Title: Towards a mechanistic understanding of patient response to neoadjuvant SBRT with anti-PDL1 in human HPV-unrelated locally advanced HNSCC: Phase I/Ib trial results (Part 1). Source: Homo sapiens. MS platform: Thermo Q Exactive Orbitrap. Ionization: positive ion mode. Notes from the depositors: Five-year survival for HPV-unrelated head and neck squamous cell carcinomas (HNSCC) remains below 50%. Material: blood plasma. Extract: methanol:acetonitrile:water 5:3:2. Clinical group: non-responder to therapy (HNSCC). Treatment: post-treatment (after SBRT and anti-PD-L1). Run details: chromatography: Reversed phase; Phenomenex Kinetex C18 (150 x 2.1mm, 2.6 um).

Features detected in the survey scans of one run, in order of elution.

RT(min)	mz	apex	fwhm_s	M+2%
2.79	180.113	9.3e3	2	-
2.79	160.097	9.1e3	6	-
2.79	86.037	6.4e3	2	-
2.80	108.081	2.5e4	10	-
2.80	112.896	2.2e4	2	-
2.80	122.925	2.1e4	2	-
2.80	796.524	7.2e3	2	-
2.80	105.043	1.7e5	13	-
2.80	86.097	4.6e4	3	-
2.80	146.117	4.4e4	6	-
2.80	96.922	1.5e4	10	-
2.80	230.103	1.1e4	7	-
2.80	203.092	1.0e4	11	-
2.80	157.097	9.1e3	4	-
2.80	268.263	8.8e3	5	-
2.80	140.126	7.7e3	6	-
2.81	113.060	4.0e4	2	-
2.81	129.139	1.9e4	4	-
2.81	264.090	1.6e4	24	-
2.81	733.556	1.6e4	10	-
2.81	254.248	1.5e4	13	-
2.81	111.021	1.4e4	3	-
2.81	811.667	1.3e4	4	-
2.81	85.062	1.1e4	3	-
2.81	811.599	1.0e4	10	-
2.81	189.087	1.0e4	6	-
2.81	795.572	9.5e3	7	-
2.81	468.308	8.7e3	4	-
2.81	131.534	8.6e3	3	-
2.81	158.964	8.6e3	5	-
2.81	151.087	8.5e3	6	-
2.82	97.053	1.8e4	6	-
2.82	138.055	1.7e4	38	-
2.82	297.242	1.4e4	5	-
2.82	374.098	1.3e4	22	-
2.82	170.081	1.1e4	3	-
2.82	90.092	1.0e4	3	-
2.82	299.079	9.3e3	3	-
2.82	215.104	8.3e3	5	-
2.83	142.050	1.2e4	6	-
2.83	785.651	1.1e4	23	-
2.83	130.069	7.4e3	6	-
2.84	178.097	9.0e3	3	-
2.84	142.134	8.4e3	4	-
2.84	118.123	7.7e3	3	-
2.84	145.985	1.0e4	12	-
2.85	113.060	3.7e4	2	-
2.85	113.091	9.1e3	8	-
2.85	112.059	7.8e3	3	-
2.86	391.284	9.4e3	5	-
2.86	281.165	1.1e4	8	-
2.86	629.194	9.8e3	2	-
2.87	113.060	4.3e4	2	-
2.87	70.030	1.1e4	15	-
2.87	224.067	9.1e3	4	-
2.87	115.039	8.8e3	5	-
2.88	800.614	1.7e4	24	-
2.88	118.065	1.3e4	28	-
2.88	127.106	1.3e4	9	-
2.88	150.128	1.3e4	9	-
2.88	137.107	1.0e4	2	-
2.88	102.068	9.3e3	6	-
2.88	240.232	1.3e4	14	-
2.88	247.096	1.3e4	38	-
2.88	281.051	1.1e4	9	-
2.89	160.080	1.4e4	24	-
2.89	257.114	1.3e4	16	-
2.89	202.072	1.1e4	2	-
2.89	167.930	1.0e4	6	-
2.89	94.041	9.3e3	6	-
2.89	196.091	9.1e3	2	-
2.89	151.069	9.0e3	12	-
2.89	87.045	8.9e3	4	-
2.89	256.263	5.0e4	3	-
2.89	197.067	1.2e4	3	-
2.89	149.090	1.1e4	4	-
2.90	298.082	1.3e4	2	-
2.90	139.123	7.8e3	2	-
2.92	282.279	1.1e5	2	-
2.92	122.925	1.3e4	3	-
2.93	111.056	1.3e5	39	-
2.93	113.060	4.2e4	4	-
2.94	469.388	2.0e4	2	-
2.94	178.072	1.2e4	4	-
2.94	99.044	1.1e4	4	-
2.94	465.128	1.1e4	2	-
2.94	119.053	9.7e3	4	-
2.95	669.175	1.1e4	3	-
2.95	155.118	1.1e4	5	-
2.95	86.037	1.8e4	6	-
2.95	215.104	1.3e4	5	-
2.96	103.087	1.9e4	11	-
2.96	119.082	1.9e4	15	-
2.96	86.084	1.9e4	12	-
2.96	100.087	1.7e4	8	-
2.96	130.098	1.4e4	14	-
2.96	142.134	1.3e4	5	-
2.96	72.058	1.3e4	3	-
2.96	170.096	1.1e4	16	-
2.96	281.165	9.6e3	3	-
2.96	207.033	8.8e3	3	-
2.97	223.988	1.8e4	25	-
2.97	127.062	1.4e4	7	-
2.97	234.098	1.3e4	11	-
2.97	215.128	1.1e4	5	-
2.97	194.112	9.4e3	3	-
2.97	120.056	2.2e5	13	-
2.97	111.056	1.5e5	4	-
2.97	107.061	1.2e5	7	-
2.97	113.060	4.6e4	2	-
2.97	369.351	2.3e4	3	-
2.97	170.081	1.1e4	7	-
2.97	203.112	9.6e3	3	-
2.98	178.097	1.4e4	6	-
2.98	148.051	9.4e3	5	-
2.99	198.185	1.6e4	2	-
3.00	226.180	7.4e4	3	-
3.00	408.308	3.0e4	4	-
3.00	173.132	2.2e4	3	-
3.00	191.143	2.1e4	2	-
3.00	540.446	1.0e4	2	-
3.00	133.076	1.0e4	7	-
3.00	151.069	1.0e4	2	-
3.00	135.055	9.6e3	4	-
3.01	209.153	4.2e4	4	-
3.01	97.053	1.7e4	8	-
3.01	109.102	1.4e4	8	-
3.01	85.053	1.3e4	18	-
3.02	281.247	1.3e4	2	-
3.02	129.102	1.2e4	15	-
3.02	110.522	1.2e4	3	-
3.02	152.118	3.5e4	3	-
3.02	82.639	3.1e4	7	-
3.02	194.140	2.0e4	3	-
3.02	256.263	1.7e4	4	-
3.02	100.113	1.5e4	10	-
3.02	227.154	1.4e4	12	-
3.03	113.108	6.5e4	3	-
3.03	155.129	5.7e4	1	-
3.03	536.165	5.0e4	3	-
3.03	781.554	4.8e4	2	-
3.03	807.571	4.2e4	1	-
3.03	179.056	1.8e4	13	-
3.03	156.065	1.7e4	14	-
3.03	169.145	1.7e4	12	-
3.03	254.248	1.5e4	3	-
3.03	154.134	1.5e4	11	-
3.03	139.123	1.4e4	3	-
3.03	90.092	1.2e4	5	-
3.03	191.129	1.1e4	3	-
3.03	166.080	1.0e4	4	-
3.03	166.086	1.0e4	3	-
3.04	611.167	1.7e4	16	-
3.04	138.995	1.5e4	3	-
3.04	86.037	2.2e4	7	-
3.04	236.114	1.8e4	3	-
3.04	153.066	1.7e4	21	-
3.04	180.065	1.3e4	3	-
3.04	202.072	1.3e4	6	-
3.04	114.079	1.3e4	10	-
3.04	164.118	1.2e4	7	-
3.04	315.092	9.2e3	3	-
3.05	181.084	1.3e4	2	-
3.06	158.081	1.4e4	44	-
3.06	228.196	9.6e4	3	-
3.06	226.180	5.9e4	2	-
3.06	244.190	5.7e4	2	-
3.06	73.066	8.7e3	3	-
3.08	135.055	1.7e4	3	-
3.08	196.119	1.6e4	8	-
3.08	201.096	1.3e4	4	-
3.08	123.069	1.3e4	13	-
3.08	269.107	9.9e3	4	-
3.09	99.069	1.8e4	10	-
3.09	86.037	1.5e4	3	-
3.09	71.025	1.4e4	13	-
3.10	334.310	5.2e4	3	-
3.10	122.097	2.3e4	18	-
3.10	133.076	1.5e4	6	-
3.10	154.093	1.3e4	3	-
3.10	248.058	1.2e4	3	-
3.11	240.232	1.6e4	9	-
3.11	595.135	1.6e4	13	-
3.11	123.055	2.5e5	19	-
3.11	113.060	4.6e4	8	-
3.11	83.487	2.8e4	4	-
3.11	97.053	2.8e4	6	-
3.11	127.106	2.4e4	3	-
3.11	113.091	2.1e4	17	-
3.11	213.142	1.6e4	3	-
3.11	150.077	1.6e4	10	-
3.11	135.075	1.6e4	15	-
3.11	178.097	1.6e4	3	-
3.11	112.059	1.4e4	6	-
3.11	86.084	1.3e4	3	-
3.11	157.097	1.3e4	5	-
3.11	91.051	1.3e4	3	-
3.11	85.061	1.2e4	3	-
3.12	758.568	3.2e5	5	-
3.12	111.092	2.6e5	6	-
3.12	69.046	2.2e5	16	-
3.12	808.582	1.3e5	4	20
3.12	780.551	1.0e5	4	-
3.12	806.567	9.7e4	5	-
3.12	774.600	7.3e4	4	-
3.12	734.568	7.0e4	6	-
3.12	804.550	5.7e4	4	-
3.12	748.584	4.8e4	4	-
3.12	703.574	3.7e4	5	-
3.12	756.551	3.4e4	6	-
3.12	369.351	2.6e4	8	-
3.12	796.580	2.6e4	7	-
3.12	732.552	2.3e4	8	-
3.12	86.037	1.9e4	7	-
3.12	828.549	1.9e4	4	-
3.12	180.124	1.8e4	6	-
3.12	137.107	1.7e4	3	-
3.12	115.076	1.7e4	17	-
3.12	96.922	1.6e4	9	-
3.13	628.194	6.4e4	3	-
3.13	146.117	4.2e4	6	-
3.13	630.193	3.0e4	1	-
3.13	798.539	2.7e4	5	-
3.13	75.101	2.7e4	5	-
3.13	108.081	2.6e4	19	-
3.13	520.339	2.5e4	5	-
3.13	554.175	2.4e4	3	-
3.13	173.078	1.7e4	9	-
3.13	129.102	1.7e4	5	-
3.13	127.123	1.6e4	4	-
3.13	150.128	1.5e4	9	-
3.13	191.129	1.3e4	3	-
3.14	366.373	3.5e4	5	-
3.14	227.154	1.7e4	3	-
3.15	83.486	5.3e4	4	-
3.15	127.074	2.3e4	17	-
3.15	611.167	1.9e4	5	-
3.15	203.112	1.5e4	5	-
3.16	238.130	1.6e5	87	-
3.16	82.638	5.7e4	6	-
3.16	113.060	5.5e4	3	-
3.16	85.029	2.8e4	1	-
3.16	164.095	1.9e4	5	-
3.16	158.081	1.6e4	8	-
3.16	199.180	1.6e4	3	-
3.16	269.107	1.5e4	4	-
3.16	208.957	1.4e4	4	-
3.16	182.985	2.0e5	2	-
3.16	152.071	2.4e4	17	-
3.16	132.066	1.9e4	8	-
3.16	167.930	1.8e4	9	-
3.16	164.118	1.7e4	3	-
3.16	135.055	1.7e4	5	-
3.16	114.030	1.6e4	5	-
3.16	114.079	1.5e4	7	-
3.16	106.053	1.4e4	2	-
3.17	83.081	2.8e4	7	-
3.17	269.211	1.4e4	4	-
3.17	113.060	5.3e4	2	-
3.17	147.079	4.8e4	3	-
3.17	97.053	3.5e4	4	-
3.17	149.071	2.9e4	14	-
3.17	215.104	2.3e4	9	-
3.17	123.069	2.3e4	8	-
3.17	259.130	2.2e4	2	-
3.17	151.087	2.2e4	12	-
3.17	213.098	2.1e4	3	-
3.17	166.080	2.1e4	7	-
3.17	109.102	2.0e4	6	-
3.17	175.061	2.0e4	4	-
3.17	100.087	2.0e4	8	-
3.17	137.095	1.9e4	3	-
3.17	135.075	1.9e4	4	-
3.17	243.099	1.9e4	6	-
3.17	243.135	1.8e4	4	-
3.17	201.101	1.8e4	8	-
3.17	429.088	1.8e4	9	-
3.17	221.103	1.7e4	3	-
3.17	194.104	1.6e4	3	-
3.17	170.081	1.6e4	13	-
3.17	157.097	1.5e4	2	-
3.17	595.155	1.4e4	24	-
3.18	83.041	2.6e4	3	-
3.19	75.101	1.6e4	4	-
3.19	74.024	1.3e4	2	-
3.20	145.049	2.2e4	5	-
3.20	81.053	1.5e4	3	-
3.21	173.078	1.4e4	3	-
3.21	146.081	1.8e4	21	-
3.21	160.080	1.7e4	11	-
3.21	85.061	1.4e4	3	-
3.22	76.059	2.4e4	14	-
3.22	131.053	2.1e4	19	-
3.22	164.106	1.9e4	3	-
3.22	110.522	1.8e4	3	-
3.22	223.988	1.7e4	2	-
3.24	83.486	3.4e4	5	-
3.24	322.077	3.3e4	6	-
3.24	164.118	2.2e4	3	-
3.24	228.232	2.0e4	4	-
3.24	250.093	1.9e4	3	-
3.24	611.166	1.8e4	4	-
3.24	206.067	1.8e4	10	-
3.24	217.119	1.6e4	3	-
3.24	167.081	1.3e4	3	-
3.25	87.056	2.9e5	5	-
3.25	159.076	2.6e5	44	-
3.25	776.231	1.5e5	3	42
3.25	430.380	7.3e4	5	-
3.25	82.946	5.4e4	12	-
3.25	411.265	3.4e4	3	-
3.25	85.068	3.1e4	13	-
3.25	147.076	2.8e4	4	-
3.25	299.258	2.7e4	19	-
3.25	775.601	2.6e4	6	-
3.25	134.045	2.3e4	18	-
3.25	83.025	2.3e4	7	-
3.25	315.079	2.2e4	3	-
3.25	281.051	2.1e4	17	-
3.25	741.193	2.1e4	2	-
3.25	732.552	2.1e4	4	-
3.25	248.059	2.1e4	7	-
3.25	810.592	1.9e4	4	-
3.25	130.097	1.8e4	9	-
3.25	735.570	1.8e4	7	-
3.25	112.059	1.7e4	3	-
3.25	121.040	1.7e4	4	-
3.25	137.107	1.6e4	5	-
3.25	374.098	2.0e4	4	-
3.25	154.093	1.8e4	12	-
3.25	104.035	1.5e4	7	-
3.26	239.133	1.8e4	7	-
3.26	99.044	1.6e4	12	-
3.27	141.079	1.3e5	57	-
3.27	118.069	4.6e4	3	-
3.27	198.106	3.6e4	6	-
3.27	264.090	2.6e4	14	-
3.27	142.089	2.4e4	17	-
3.27	164.069	2.3e4	10	-
3.27	796.580	2.3e4	4	-
3.27	176.082	2.2e4	9	-
3.27	121.975	2.2e4	5	-
3.27	148.050	1.7e4	10	-
3.27	269.211	1.6e4	4	-
3.27	164.057	1.3e4	2	-
3.29	239.104	1.9e4	9	-
3.29	213.088	1.9e4	3	-
3.29	138.055	2.2e4	23	-
3.29	75.101	1.8e4	3	-
3.29	127.070	1.6e4	11	-
3.30	118.050	2.5e5	53	-
3.30	131.082	1.9e5	49	-
3.30	82.042	5.1e4	4	-
3.30	97.053	5.1e4	4	-
3.30	139.123	3.9e4	6	-
3.30	144.102	3.9e4	29	-
3.30	100.087	3.7e4	5	-
3.30	116.107	3.5e4	11	-
3.30	142.050	2.6e4	12	-
3.30	160.080	2.5e4	4	-
3.30	132.066	2.4e4	3	-
3.30	156.065	2.2e4	5	-
3.30	114.079	2.1e4	7	-
3.30	71.025	2.0e4	6	-
3.30	102.068	2.0e4	8	-
3.30	89.035	2.0e4	2	-
3.30	113.091	2.0e4	4	-
3.30	170.081	2.0e4	4	-
3.30	136.070	1.9e4	11	-
3.30	236.114	1.8e4	7	-
3.30	145.097	1.8e4	3	-
3.30	215.128	1.8e4	4	-
3.30	186.131	1.6e4	3	-
3.32	86.037	3.0e4	6	-
3.32	668.175	2.5e4	9	-
3.32	161.078	2.5e4	6	-
3.32	135.055	2.1e4	6	-
3.32	145.049	2.1e4	4	-
3.32	198.077	1.6e4	4	-
3.32	225.098	4.8e4	32	-
3.32	389.111	4.1e4	30	-
3.32	212.093	2.0e4	2	-
3.32	181.084	1.8e4	6	-
3.32	203.112	1.7e4	5	-
3.32	171.138	1.6e4	3	-
3.33	104.107	2.8e5	1	-
3.33	152.070	2.3e4	7	-
3.33	152.101	2.2e4	4	-
3.33	151.069	2.1e4	12	-
3.33	199.180	1.8e4	9	-
3.33	122.097	2.5e4	4	-
3.33	151.087	2.1e4	8	-
3.34	595.135	1.8e4	8	-
3.35	140.058	6.6e4	9	-
3.35	165.983	3.0e4	8	-
3.35	160.080	2.0e4	1	-
3.35	521.136	3.0e4	28	-
3.35	595.155	2.2e4	3	-
3.35	250.093	1.7e4	2	-
3.36	80.949	1.6e5	20	-
